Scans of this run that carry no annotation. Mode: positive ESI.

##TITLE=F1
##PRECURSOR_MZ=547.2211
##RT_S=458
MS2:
    530.029;217
    529.044;758
    519.033;228
    518.030;159
    511.031;230
    502.042;177
    501.069;519
    286.988;295
    275.035;1000
    274.065;169
    273.035;790
    246.982;171
    217.012;211
    205.038;219

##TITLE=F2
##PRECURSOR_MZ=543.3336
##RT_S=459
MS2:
    525.995;124
    525.051;432
    516.008;137
    515.009;424
    507.026;60
    499.076;57
    497.061;95
    299.994;112
    299.024;937
    297.014;247
    246.008;141
    244.996;1000
    203.013;300
    175.032;206

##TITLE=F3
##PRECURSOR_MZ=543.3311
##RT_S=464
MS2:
    526.005;139
    525.026;233
    516.020;110
    515.025;353
    507.053;52
    496.990;55
    300.015;109
    298.981;773
    297.944;64
    296.951;259
    245.990;180
    244.991;1000
    203.011;291
    175.035;186

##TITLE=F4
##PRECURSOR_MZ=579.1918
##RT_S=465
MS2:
    560.990;327
    543.046;383
    515.081;241
    499.083;335
    498.052;322
    497.039;1000
    481.038;228
    471.080;161
    354.974;299
    311.040;149
    287.028;147
    259.003;433
    230.966;141
    219.010;319

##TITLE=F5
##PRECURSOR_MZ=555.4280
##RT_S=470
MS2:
    528.983;57
    527.995;284
    527.027;1000
    513.025;65
    512.040;89
    511.064;79
    484.057;59
    483.064;153
    470.071;58
    469.022;135
    452.070;54
    451.038;95
    441.056;73
    437.016;143

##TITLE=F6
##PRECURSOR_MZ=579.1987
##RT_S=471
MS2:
    561.960;649
    560.995;957
    559.997;692
    544.995;436
    544.039;367
    542.989;1000
    533.004;359
    514.984;456
    500.045;298
    499.019;872
    498.052;435
    497.037;973
    258.995;444
    218.985;434

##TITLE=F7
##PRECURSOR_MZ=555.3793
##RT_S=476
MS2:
    529.054;74
    528.028;241
    527.036;1000
    513.044;80
    512.101;56
    511.079;89
    483.060;146
    469.059;134
    451.043;91
    441.069;51
    438.047;41
    437.055;133
    307.036;43

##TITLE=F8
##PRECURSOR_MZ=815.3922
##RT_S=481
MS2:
    798.057;78
    797.033;152
    788.154;45
    787.029;69
    771.042;66
    769.101;53
    325.995;151
    324.982;1000
    309.974;83
    278.963;190
    250.983;81

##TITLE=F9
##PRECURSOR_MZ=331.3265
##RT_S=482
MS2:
    314.168;224
    313.153;1000
    296.189;89
    295.178;456
    191.162;149
    189.099;96

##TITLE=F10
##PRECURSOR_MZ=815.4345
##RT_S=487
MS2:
    798.049;375
    797.371;234
    797.057;1000
    796.143;135
    795.194;307
    787.103;149
    771.081;177
    769.074;154
    596.995;127
    325.970;187
    324.990;913
    309.958;99
    278.965;230
    250.963;96

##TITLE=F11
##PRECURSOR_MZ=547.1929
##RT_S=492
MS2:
    529.998;453
    529.014;903
    511.003;562
    502.049;252
    501.039;873
    484.009;310
    482.980;899
    462.078;236
    461.010;702
    324.965;303
    275.023;450
    274.049;284
    273.030;1000
    242.977;420

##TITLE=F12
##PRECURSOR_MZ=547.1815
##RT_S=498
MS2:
    530.071;360
    529.041;730
    512.008;222
    511.018;785
    503.036;148
    501.020;473
    484.043;147
    483.050;410
    473.111;169
    467.049;153
    461.041;222
    275.030;217
    273.022;1000
    243.026;167

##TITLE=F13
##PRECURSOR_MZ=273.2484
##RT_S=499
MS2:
    257.993;181
    255.978;181
    254.992;1000
    254.193;343
    253.048;235
    245.054;385
    241.072;327
    230.054;172
    227.036;135
    217.010;207
    216.085;146
    203.022;131
    197.020;100
    104.082;142

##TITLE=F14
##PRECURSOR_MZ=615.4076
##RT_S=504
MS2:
    599.128;157
    598.139;436
    597.135;1000
    596.120;119
    580.126;193
    579.157;426
    561.185;132
    553.188;88
    539.171;96
    419.178;324
    409.069;103
    385.039;94
    287.016;123
    201.191;109

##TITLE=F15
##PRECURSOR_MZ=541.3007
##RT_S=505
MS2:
    524.979;114
    523.988;369
    523.010;1000
    515.002;45
    497.056;130
    447.047;112

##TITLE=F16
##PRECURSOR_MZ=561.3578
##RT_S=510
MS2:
    544.018;319
    543.040;1000
    525.983;122
    525.010;281
    515.027;208
    500.053;107
    499.028;519
    498.021;166
    497.046;489
    487.063;97
    481.063;357
    471.105;109
    273.013;98
    245.020;92

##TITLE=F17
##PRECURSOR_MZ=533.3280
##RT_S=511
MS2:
    517.002;65
    515.998;319
    515.057;1000
    497.019;117
    489.087;53
    471.068;43
    469.046;100
    453.055;75

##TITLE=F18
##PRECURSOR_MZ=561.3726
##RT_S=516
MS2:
    544.994;146
    544.009;243
    543.004;1000
    525.017;377
    515.016;230
    500.033;107
    499.083;427
    498.054;125
    497.037;433
    482.098;107
    481.063;311
    471.063;112
    275.034;95
    272.988;142

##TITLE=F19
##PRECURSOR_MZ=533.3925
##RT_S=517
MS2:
    517.050;62
    516.029;296
    515.027;1000
    498.024;40
    497.042;143
    489.074;71
    469.049;112
    453.040;65

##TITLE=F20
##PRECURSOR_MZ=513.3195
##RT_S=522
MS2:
    511.240;406
    496.024;134
    495.013;476
    485.945;80
    485.036;401
    471.040;124
    470.037;314
    469.057;1000
    467.047;151
    458.071;100
    457.043;239
    453.020;129
    442.002;79
    441.069;173

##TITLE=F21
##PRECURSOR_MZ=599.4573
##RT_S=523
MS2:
    583.086;147
    582.134;507
    581.147;1000
    580.158;344
    557.349;140
    556.315;150
    555.194;513
    554.079;143
    540.034;184
    537.240;252
    511.182;101
    467.083;113
    313.080;84
    308.990;166

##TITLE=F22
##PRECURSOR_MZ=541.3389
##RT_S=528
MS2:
    526.956;47
    525.965;112
    515.025;71
    513.998;316
    513.006;984
    501.017;49
    500.002;299
    499.024;1000
    498.057;88
    486.063;97
    485.074;350

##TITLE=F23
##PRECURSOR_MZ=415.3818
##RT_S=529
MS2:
    398.131;81
    397.142;65
    295.996;74
    295.079;278
    279.029;63
    277.121;78
    259.108;112
    247.048;82
    150.968;53
    132.996;87
    127.017;56
    120.047;98
    119.082;1000
    117.071;73

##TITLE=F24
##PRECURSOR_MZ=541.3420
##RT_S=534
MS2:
    525.968;103
    525.012;41
    515.034;60
    514.025;242
    513.015;1000
    500.999;58
    500.011;328
    499.006;957
    498.003;83
    486.025;67
    485.023;361

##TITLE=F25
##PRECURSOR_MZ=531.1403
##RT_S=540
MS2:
    514.989;205
    514.020;293
    513.056;1000
    512.130;110
    511.308;100
    499.109;52
    495.032;153
    487.053;162
    486.067;413
    485.090;545
    469.078;166
    468.057;427
    467.042;412
    453.112;76

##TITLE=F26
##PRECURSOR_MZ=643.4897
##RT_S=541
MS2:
    627.035;380
    626.050;330
    625.061;759
    624.098;333
    601.061;256
    600.117;257
    599.238;1000
    598.008;196
    581.121;185
    567.202;137
    548.242;160
    511.208;230
    493.104;136
    273.240;156

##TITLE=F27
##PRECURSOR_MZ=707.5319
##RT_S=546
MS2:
    691.116;133
    690.087;426
    689.161;1000
    672.122;73
    671.142;130
    524.119;129

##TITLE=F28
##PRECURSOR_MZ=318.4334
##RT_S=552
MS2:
    301.254;202
    300.247;1000
    283.299;110
    282.311;641
    270.222;45
    265.239;100
    264.277;45

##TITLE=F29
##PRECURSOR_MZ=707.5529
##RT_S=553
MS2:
    691.114;546
    690.129;371
    689.141;1000
    688.099;260
    673.172;85
    672.121;55
    671.108;167
    525.060;65
    524.032;128
    506.092;76
    318.289;80

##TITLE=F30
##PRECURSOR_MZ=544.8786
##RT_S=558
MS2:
    528.021;279
    527.044;1000
    525.026;132
    518.017;66
    517.036;218
    501.053;68
    499.018;151
    489.060;121
    473.066;120
    445.072;60
    274.037;90
    273.021;476
    244.995;138
    217.039;79

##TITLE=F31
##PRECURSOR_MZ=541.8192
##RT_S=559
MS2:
    525.933;132
    525.022;421
    524.072;310
    523.028;303
    514.987;74
    513.992;205
    512.996;770
    507.978;77
    500.988;44
    500.001;352
    499.017;1000
    498.001;82
    486.097;80
    485.045;283

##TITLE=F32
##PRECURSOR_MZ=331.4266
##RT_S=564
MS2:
    314.179;201
    313.160;1000
    296.182;98
    295.167;575
    277.154;50
    253.144;46
    191.163;72
    189.117;164
    187.102;42

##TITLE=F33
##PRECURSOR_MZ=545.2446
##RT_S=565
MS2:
    529.098;99
    528.019;322
    527.017;1000
    518.073;98
    517.054;276
    501.062;84
    499.072;143
    490.101;77
    489.045;214
    473.091;112
    273.024;476
    256.968;58
    244.999;110
    243.042;76

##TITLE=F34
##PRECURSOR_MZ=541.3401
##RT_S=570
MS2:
    525.955;131
    525.055;100
    524.003;210
    523.004;621
    514.033;252
    513.032;874
    507.041;51
    500.990;53
    499.961;273
    498.983;1000
    497.998;117
    497.028;99
    486.017;83
    485.058;281

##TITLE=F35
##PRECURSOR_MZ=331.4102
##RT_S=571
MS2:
    314.170;231
    313.170;1000
    296.202;111
    295.162;587
    277.163;91
    235.073;47
    223.034;46
    221.096;62
    203.074;57
    201.126;50
    191.209;58
    189.138;157
    185.111;46
    167.111;44

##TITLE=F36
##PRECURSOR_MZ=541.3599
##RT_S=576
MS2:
    525.935;115
    524.999;267
    523.989;312
    522.999;976
    515.018;80
    513.998;295
    512.984;799
    507.030;103
    501.006;66
    500.007;280
    499.029;1000
    497.997;85
    497.077;142
    485.050;288

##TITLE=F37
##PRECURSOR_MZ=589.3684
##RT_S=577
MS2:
    572.993;55
    572.024;248
    571.073;1000
    561.144;51
    558.005;58
    557.032;140

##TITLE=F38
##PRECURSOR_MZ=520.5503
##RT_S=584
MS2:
    503.307;173
    502.316;780
    185.039;57
    184.038;1000

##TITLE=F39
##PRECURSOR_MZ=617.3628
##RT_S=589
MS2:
    600.183;346
    599.176;943
    582.150;126
    581.167;341
    427.052;117
    411.072;249
    409.007;301
    393.038;142
    381.070;113
    331.165;275
    313.190;109
    287.998;99
    286.990;1000
    189.156;81

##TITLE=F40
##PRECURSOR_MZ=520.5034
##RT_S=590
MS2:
    503.257;214
    502.294;751
    500.965;67
    365.097;62
    185.019;57
    184.011;1000

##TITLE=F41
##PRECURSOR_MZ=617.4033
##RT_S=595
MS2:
    601.198;191
    600.207;372
    599.141;1000
    598.199;278
    582.124;182
    581.116;312
    427.102;152
    425.081;263
    411.030;183
    409.031;255
    393.043;136
    331.216;149
    287.017;993
    203.153;121

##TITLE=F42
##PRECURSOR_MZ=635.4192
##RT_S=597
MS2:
    618.100;325
    617.160;1000
    616.237;163
    600.198;197
    599.182;684
    582.172;55
    581.195;216
    572.216;99
    571.252;246
    427.058;81
    411.121;104
    409.101;99
    331.182;133
    287.005;298

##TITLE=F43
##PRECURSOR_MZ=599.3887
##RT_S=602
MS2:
    583.100;127
    582.339;138
    582.120;284
    581.164;1000
    580.100;229
    563.071;120
    556.256;180
    555.200;391
    553.213;127
    541.160;311
    537.290;113
    511.278;200
    445.162;105
    380.979;104

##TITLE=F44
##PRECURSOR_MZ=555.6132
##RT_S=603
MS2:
    538.170;251
    537.127;605
    536.116;393
    527.024;320
    524.970;433
    511.181;1000
    496.176;166
    483.088;149
    467.240;130
    405.201;124
    397.230;195
    387.222;247
    307.012;261
    284.964;226

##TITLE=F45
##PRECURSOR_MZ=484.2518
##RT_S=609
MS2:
    467.029;55
    466.075;103
    442.056;50
    288.001;146
    287.002;880
    286.019;163
    211.068;100
    210.049;704
    199.127;68
    198.075;1000
    181.117;73
    180.103;101
    162.080;50
    154.027;484

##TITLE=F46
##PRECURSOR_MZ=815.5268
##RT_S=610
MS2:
    799.103;138
    798.072;756
    797.162;1000
    796.187;171
    795.230;52
    780.121;96
    779.149;149
    525.072;153
    524.115;404
    507.117;118
    506.105;217

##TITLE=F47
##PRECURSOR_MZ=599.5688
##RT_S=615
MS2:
    582.195;297
    581.185;1000
    571.200;90
    564.154;89
    563.213;235
    553.179;168
    543.130;64
    541.137;66
    521.149;55
    391.009;60
    379.021;69
    353.056;60
    351.067;54
    335.056;65

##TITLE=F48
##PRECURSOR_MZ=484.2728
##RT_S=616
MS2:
    467.213;359
    466.131;299
    465.287;186
    442.046;128
    350.301;200
    349.339;210
    313.327;194
    287.981;321
    287.015;976
    286.041;381
    211.026;141
    210.030;1000
    198.075;966
    154.048;429

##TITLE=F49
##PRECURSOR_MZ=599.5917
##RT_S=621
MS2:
    583.142;175
    582.096;390
    581.171;1000
    580.416;355
    579.988;184
    579.362;947
    564.228;151
    563.122;419
    556.185;132
    555.183;557
    511.235;249
    493.208;152
    423.219;149
    379.090;145

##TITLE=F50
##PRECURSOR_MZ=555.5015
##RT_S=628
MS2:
    540.933;374
    540.002;397
    539.081;770
    537.306;327
    536.958;661
    533.022;463
    527.022;394
    512.063;370
    511.247;1000
    493.205;474
    483.288;811
    467.196;321
    453.085;373
    397.263;466

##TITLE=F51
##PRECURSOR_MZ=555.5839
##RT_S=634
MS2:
    539.122;739
    537.059;401
    536.284;287
    526.930;319
    523.978;407
    523.097;540
    512.087;319
    511.221;1000
    483.348;671
    467.159;326
    449.195;372
    397.243;867
    307.010;649
    259.182;235

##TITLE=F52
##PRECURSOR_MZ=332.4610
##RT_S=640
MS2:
    313.162;182
    295.130;65
    241.248;155
    240.228;1000

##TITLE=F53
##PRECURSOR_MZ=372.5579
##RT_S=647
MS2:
    355.188;104
    354.270;423
    338.343;56
    337.340;57
    336.303;151
    310.318;198
    301.250;199
    300.274;1000
    284.308;52
    283.208;503
    282.219;319
    265.256;80
    116.123;721

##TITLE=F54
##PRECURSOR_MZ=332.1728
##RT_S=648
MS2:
    314.174;239
    313.176;1000
    296.141;109
    295.177;538
    277.176;57
    275.146;48
    241.281;50
    240.256;351
    223.101;55
    221.092;56
    191.116;71
    189.130;187
    187.105;53
    147.048;45

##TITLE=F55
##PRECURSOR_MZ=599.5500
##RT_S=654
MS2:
    583.241;261
    582.121;143
    581.175;1000
    580.185;198
    571.150;200
    563.248;210
    555.236;541
    553.183;222
    538.448;126
    535.188;148
    511.195;151
    379.164;127
    375.149;154
    369.018;126

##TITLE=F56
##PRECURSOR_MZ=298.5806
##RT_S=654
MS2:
    282.253;479
    279.173;726
    278.135;417
    270.317;881
    269.220;415
    268.258;1000
    261.115;139
    245.209;174
    215.053;182
    199.959;221
    184.077;386
    183.111;618
    151.069;259
    111.115;160

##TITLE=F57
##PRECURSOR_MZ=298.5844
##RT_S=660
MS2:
    279.221;1000
    263.175;52
    253.145;128
    218.897;361
    171.114;192
    156.081;526
    117.084;344

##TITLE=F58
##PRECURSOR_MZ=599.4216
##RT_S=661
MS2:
    597.300;664
    596.262;234
    595.295;549
    582.160;328
    581.136;1000
    563.154;235
    555.198;974
    512.261;266
    511.214;762
    493.252;293
    467.225;387
    449.160;246
    405.148;256
    303.980;214

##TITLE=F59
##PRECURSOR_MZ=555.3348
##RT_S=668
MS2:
    545.991;172
    539.057;185
    538.000;156
    537.258;210
    532.491;192
    512.132;166
    511.276;835
    494.139;373
    483.335;484
    467.184;291
    371.238;1000
    353.087;144
    309.158;182
    307.021;196

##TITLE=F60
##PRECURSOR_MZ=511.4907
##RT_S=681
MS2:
    496.321;63
    495.294;1000
    491.378;43
    475.326;41
    471.105;104
    467.120;43
    377.268;51
    327.176;151
    301.187;40

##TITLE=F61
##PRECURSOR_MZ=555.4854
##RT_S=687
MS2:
    553.239;324
    540.158;342
    539.285;864
    538.374;661
    537.476;505
    537.018;347
    515.018;370
    513.123;413
    511.117;1000
    493.087;290
    484.165;433
    483.250;677
    423.167;668
    371.066;449

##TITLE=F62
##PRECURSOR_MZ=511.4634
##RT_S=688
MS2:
    509.235;193
    501.023;140
    495.287;1000
    493.254;332
    492.206;296
    489.503;107
    470.772;125
    468.133;221
    467.177;538
    466.317;106
    379.170;227
    378.296;159
    377.344;630
    327.178;417

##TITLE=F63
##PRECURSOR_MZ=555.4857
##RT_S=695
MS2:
    539.339;140
    538.256;166
    537.367;134
    536.273;290
    535.292;189
    512.278;154
    511.184;785
    509.370;185
    493.181;149
    484.385;394
    483.325;1000
    467.220;182
    371.197;153
    315.226;138

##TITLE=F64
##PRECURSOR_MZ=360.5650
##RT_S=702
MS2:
    341.385;86
    268.302;1000

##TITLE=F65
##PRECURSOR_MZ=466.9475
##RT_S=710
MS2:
    457.522;66
    449.198;73
    447.297;64
    442.727;70
    423.207;222
    421.306;129
    383.257;68
    316.192;61
    315.122;70
    283.119;1000
    271.183;66
    239.085;222
    176.989;159
    132.905;88

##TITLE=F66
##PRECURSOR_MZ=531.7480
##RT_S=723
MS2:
    511.272;428
    497.566;437
    488.272;435
    487.359;1000
    472.991;415
    455.553;435
    454.084;569
    431.117;807
    399.171;509
    379.241;530
    330.098;454
    269.116;595
    251.179;839
    239.116;577

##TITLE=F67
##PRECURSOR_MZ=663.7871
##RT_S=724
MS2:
    647.272;192
    645.333;208
    626.509;195
    619.335;227
    608.330;363
    607.309;968
    552.270;258
    551.273;1000
    549.216;236
    543.417;350
    483.287;189
    437.256;195
    333.190;223
    259.080;159

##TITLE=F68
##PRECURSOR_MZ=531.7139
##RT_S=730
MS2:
    521.151;375
    515.008;998
    513.457;450
    513.226;399
    504.960;396
    487.217;1000
    445.164;410
    410.084;357
    394.272;468
    383.070;594
    349.137;456
    295.167;692
    261.179;552
    239.072;514

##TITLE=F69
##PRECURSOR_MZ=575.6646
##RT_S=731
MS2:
    574.086;523
    559.252;857
    557.475;463
    556.391;482
    541.183;607
    530.926;496
    514.292;490
    489.278;553
    413.364;1000
    393.111;556
    332.060;457
    319.197;464
    283.250;451
    221.182;470

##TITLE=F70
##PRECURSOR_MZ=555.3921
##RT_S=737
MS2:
    539.212;101
    538.150;129
    536.217;177
    512.236;163
    511.217;444
    496.476;101
    495.325;141
    484.270;294
    483.327;1000
    469.338;95
    467.143;148
    449.226;116
    423.223;113
    421.118;165

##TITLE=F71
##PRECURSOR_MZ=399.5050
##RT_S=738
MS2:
    382.806;319
    381.302;715
    380.351;888
    380.024;429
    379.372;970
    350.268;815
    337.132;457
    313.193;889
    312.219;527
    311.197;322
    299.103;320
    296.190;1000
    295.196;595
    239.004;325

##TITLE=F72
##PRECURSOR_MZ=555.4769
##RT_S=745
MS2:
    539.338;179
    538.432;230
    538.247;373
    537.352;279
    511.444;237
    511.213;339
    493.208;428
    484.310;670
    483.321;1000
    483.002;390
    467.320;184
    405.229;353
    371.227;554
    325.960;215

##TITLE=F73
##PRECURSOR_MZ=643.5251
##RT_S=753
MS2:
    599.306;255
    598.198;296
    597.208;1000
    581.272;100
    579.294;97
    556.278;113
    555.233;95
    463.166;63
    462.186;240
    461.211;624
    444.225;73
    443.156;70
    409.184;96
    391.179;70

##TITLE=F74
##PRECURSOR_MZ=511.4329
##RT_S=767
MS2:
    495.345;317
    493.280;825
    488.962;286
    488.557;237
    469.177;235
    468.220;345
    467.254;808
    455.117;390
    452.277;237
    449.164;318
    425.323;294
    362.066;309
    327.143;1000
    316.972;318

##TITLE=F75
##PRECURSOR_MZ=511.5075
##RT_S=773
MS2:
    500.704;617
    500.234;233
    495.365;238
    494.398;177
    493.523;220
    493.249;1000
    468.233;155
    467.186;724
    464.055;173
    453.230;154
    430.459;161
    406.261;254
    299.166;168
    176.928;166

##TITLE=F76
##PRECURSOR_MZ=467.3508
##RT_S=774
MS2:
    456.323;150
    450.246;310
    449.283;1000
    448.304;282
    447.307;150
    445.388;241
    433.283;240
    425.237;310
    424.188;170
    423.309;465
    421.199;284
    362.725;153
    362.193;179
    187.084;194

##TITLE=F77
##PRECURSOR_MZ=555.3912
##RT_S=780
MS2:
    544.869;87
    539.285;190
    538.405;151
    538.171;141
    537.293;1000
    536.817;107
    511.202;532
    494.412;160
    493.250;106
    467.216;97
    372.026;96
    371.250;167
    327.109;160
    317.122;97

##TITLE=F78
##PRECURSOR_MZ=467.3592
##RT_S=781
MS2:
    456.761;71
    450.300;321
    449.279;1000
    448.798;77
    448.252;95
    447.333;121
    423.183;168
    422.367;72
    421.279;84
    403.036;74
    336.671;116
    335.139;72
    327.049;74
    239.027;98

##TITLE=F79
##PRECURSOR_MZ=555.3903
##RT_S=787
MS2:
    540.371;114
    539.258;386
    538.323;536
    537.341;1000
    534.943;101
    534.223;101
    533.228;106
    513.034;117
    511.179;195
    497.143;267
    496.078;163
    495.227;257
    477.898;136
    327.194;474

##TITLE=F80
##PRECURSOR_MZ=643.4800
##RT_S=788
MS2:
    641.280;123
    627.399;135
    626.374;389
    625.412;1000
    624.871;114
    599.259;322
    556.255;264
    555.221;168
    537.349;127
    511.235;171
    467.161;106
    416.177;137
    415.199;553
    343.219;125

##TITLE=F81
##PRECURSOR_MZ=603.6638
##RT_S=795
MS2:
    601.209;121
    600.251;267
    599.227;1000
    559.453;52

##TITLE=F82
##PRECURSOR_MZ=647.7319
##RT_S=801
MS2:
    629.318;246
    612.393;129
    611.395;612
    592.278;205
    591.369;752
    442.264;377
    441.264;1000
    403.214;97
    385.239;398
    347.101;210
    329.118;113
    291.118;156
    239.022;95
    235.054;140

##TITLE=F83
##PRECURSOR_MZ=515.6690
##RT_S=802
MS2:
    509.991;268
    499.337;416
    497.188;322
    494.402;995
    493.241;860
    471.178;1000
    469.147;570
    451.241;766
    358.772;255
    349.240;350
    347.021;291
    344.176;256
    322.334;525
    161.033;315

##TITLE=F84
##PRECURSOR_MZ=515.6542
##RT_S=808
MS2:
    507.172;604
    506.317;256
    498.251;501
    497.193;1000
    496.237;815
    471.011;259
    455.242;369
    452.411;211
    429.241;248
    395.242;442
    349.067;214
    319.175;359
    302.179;307
    255.164;245

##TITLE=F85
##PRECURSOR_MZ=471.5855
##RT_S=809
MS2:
    468.196;568
    434.754;552
    434.289;561
    430.165;797
    427.089;875
    425.202;564
    413.213;611
    407.223;1000
    399.674;604
    393.236;722
    392.272;528
    386.741;610
    366.226;919
    341.143;931

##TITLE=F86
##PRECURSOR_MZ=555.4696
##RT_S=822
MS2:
    511.230;188
    497.090;58
    415.372;47
    378.263;1000
    300.087;54

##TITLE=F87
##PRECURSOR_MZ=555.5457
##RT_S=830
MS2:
    545.298;167
    538.385;156
    537.684;96
    537.292;229
    519.416;108
    516.517;141
    511.268;705
    497.117;208
    493.197;103
    467.125;133
    405.186;134
    378.238;1000
    371.189;98
    171.079;118

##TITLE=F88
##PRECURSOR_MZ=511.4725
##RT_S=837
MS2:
    493.291;451
    491.348;228
    483.242;237
    477.334;260
    468.143;308
    467.235;1000
    465.288;250
    464.379;984
    399.308;227
    361.093;223
    345.173;478
    327.204;347
    283.090;392
    256.272;806

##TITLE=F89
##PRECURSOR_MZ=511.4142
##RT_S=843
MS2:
    492.291;332
    488.531;329
    467.207;1000
    464.439;368
    424.171;368
    423.163;268
    413.267;329
    403.881;634
    361.055;435
    283.177;765
    273.044;323
    255.163;441
    215.117;310
    213.071;272

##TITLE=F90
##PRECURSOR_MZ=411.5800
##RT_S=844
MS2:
    393.302;554
    366.386;214
    353.272;277
    341.223;441
    288.166;203
    287.148;1000
    286.134;218
    285.135;866
    283.160;234
    269.097;442
    267.061;213
    241.123;169
    231.123;210
    191.084;182

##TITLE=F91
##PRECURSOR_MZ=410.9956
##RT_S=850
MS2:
    391.237;144
    353.234;110
    339.182;429
    325.162;102
    321.177;97
    286.146;200
    285.120;1000
    283.103;246
    269.137;91
    267.115;151
    229.056;92
    217.105;84
    189.097;157
    133.108;93

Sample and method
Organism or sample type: Fungi
Instrument: amaZon X
Study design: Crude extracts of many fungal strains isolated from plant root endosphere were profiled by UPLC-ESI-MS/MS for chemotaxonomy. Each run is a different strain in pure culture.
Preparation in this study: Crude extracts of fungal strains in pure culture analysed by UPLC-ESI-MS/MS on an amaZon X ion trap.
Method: UPLC-ESI-MS/MS, amaZon X
Material: crude extract of pure fungal culture
Setting: root endosphere isolate
Project: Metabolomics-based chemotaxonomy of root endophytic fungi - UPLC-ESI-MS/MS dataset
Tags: Endophytes, Fungi
